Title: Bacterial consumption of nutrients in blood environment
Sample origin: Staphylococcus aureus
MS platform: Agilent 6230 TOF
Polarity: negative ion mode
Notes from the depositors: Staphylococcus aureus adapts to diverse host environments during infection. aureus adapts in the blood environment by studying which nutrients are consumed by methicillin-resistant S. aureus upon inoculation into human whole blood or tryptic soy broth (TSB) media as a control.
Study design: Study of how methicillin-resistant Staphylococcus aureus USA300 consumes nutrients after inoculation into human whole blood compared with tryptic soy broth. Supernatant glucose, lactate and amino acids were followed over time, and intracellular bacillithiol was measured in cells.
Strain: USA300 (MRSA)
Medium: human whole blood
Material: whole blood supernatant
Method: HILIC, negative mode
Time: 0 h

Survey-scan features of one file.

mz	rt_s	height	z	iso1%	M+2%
257.817	73	1.4e4	-	-	-
213.888	73	1.3e4	-	-	-
265.061	73	1.2e4	-	-	-
215.884	73	1.0e4	-	-	-
88.160	73	7.7e3	-	-	-
225.059	74	3.1e4	-	-	-
321.055	74	3.0e4	-	-	-
353.074	74	2.9e4	-	-	-
72.992	74	2.0e4	-	-	-
291.042	74	1.0e4	-	-	-
448.995	74	8.0e3	-	-	-
199.969	75	1.6e4	-	-	-
290.048	75	1.1e4	-	-	-
656.994	75	7.2e3	-	-	-
630.140	76	3.3e4	-	-	-
421.003	76	2.8e4	-	-	-
298.153	76	2.3e4	-	-	-
583.057	76	2.3e4	-	-	-
619.037	76	2.2e4	-	-	-
585.054	76	2.2e4	-	-	-
608.159	76	1.5e4	-	-	-
635.013	76	1.0e4	-	-	-
652.123	76	9.7e3	-	-	-
646.118	76	9.1e3	-	-	-
641.020	76	8.7e3	-	-	-
646.257	77	4.1e4	1	32	-
276.075	77	1.9e4	-	-	-
672.237	77	1.6e4	-	-	-
383.066	77	1.3e4	-	-	-
438.112	77	1.2e4	-	-	-
522.217	77	1.1e4	-	-	-
434.139	77	8.6e3	-	-	-
668.237	77	8.4e3	-	-	-
450.073	78	2.8e4	-	-	-
502.246	78	2.8e4	-	-	-
267.036	78	2.4e4	-	-	-
169.024	78	2.1e4	-	-	-
75.008	78	1.5e4	-	-	-
432.126	78	9.0e3	-	-	-
396.084	78	8.6e3	-	-	-
